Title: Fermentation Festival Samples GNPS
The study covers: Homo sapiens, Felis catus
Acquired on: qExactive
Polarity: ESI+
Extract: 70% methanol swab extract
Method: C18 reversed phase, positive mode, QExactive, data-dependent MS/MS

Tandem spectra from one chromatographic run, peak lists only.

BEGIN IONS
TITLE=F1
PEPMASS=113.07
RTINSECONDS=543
113.107 999
113.090 849
113.084 130
113.071 685
113.060 91
END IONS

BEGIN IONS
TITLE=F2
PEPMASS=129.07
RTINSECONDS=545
112.095 999
111.092 74
111.081 66
END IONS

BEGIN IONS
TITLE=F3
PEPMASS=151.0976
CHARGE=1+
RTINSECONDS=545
151.098 999
134.071 118
133.101 27
124.087 148
123.081 22
111.079 732
110.072 466
109.076 80
109.065 26
107.086 80
END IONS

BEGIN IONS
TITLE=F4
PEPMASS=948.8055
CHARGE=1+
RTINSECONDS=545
769.672 981
601.484 805
435.278 164
339.093 165
325.076 280
283.085 232
281.105 254
254.962 255
247.011 261
240.983 235
229.001 999
214.985 397
213.007 336
197.011 188
END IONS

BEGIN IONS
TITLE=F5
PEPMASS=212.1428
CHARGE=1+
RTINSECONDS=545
212.143 999
181.102 348
180.037 46
120.081 311
119.060 67
END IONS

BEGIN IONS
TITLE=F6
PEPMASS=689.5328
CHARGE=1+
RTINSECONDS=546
689.535 999
517.419 51
504.189 45
495.438 67
489.356 175
461.322 96
436.099 49
433.291 188
374.454 41
355.227 39
321.240 45
203.196 61
195.099 276
109.102 77
END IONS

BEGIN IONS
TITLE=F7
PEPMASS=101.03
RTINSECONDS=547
101.108 376
101.079 250
101.071 999
101.035 565
END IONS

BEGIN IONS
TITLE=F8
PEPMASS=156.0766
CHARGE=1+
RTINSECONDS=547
139.074 129
114.066 168
110.072 999
END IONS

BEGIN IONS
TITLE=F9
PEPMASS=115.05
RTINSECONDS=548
115.123 160
115.095 999
115.087 229
115.075 197
115.050 552
END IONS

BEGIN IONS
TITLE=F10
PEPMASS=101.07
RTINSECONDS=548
101.108 379
101.079 201
101.071 999
101.035 569
END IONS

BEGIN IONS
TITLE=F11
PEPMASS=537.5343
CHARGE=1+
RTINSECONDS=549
299.305 123
282.279 999
281.295 211
END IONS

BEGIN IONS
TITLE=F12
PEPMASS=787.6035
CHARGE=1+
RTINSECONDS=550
787.603 999
615.493 385
531.367 253
489.356 247
404.882 35
398.444 36
321.240 78
268.924 38
END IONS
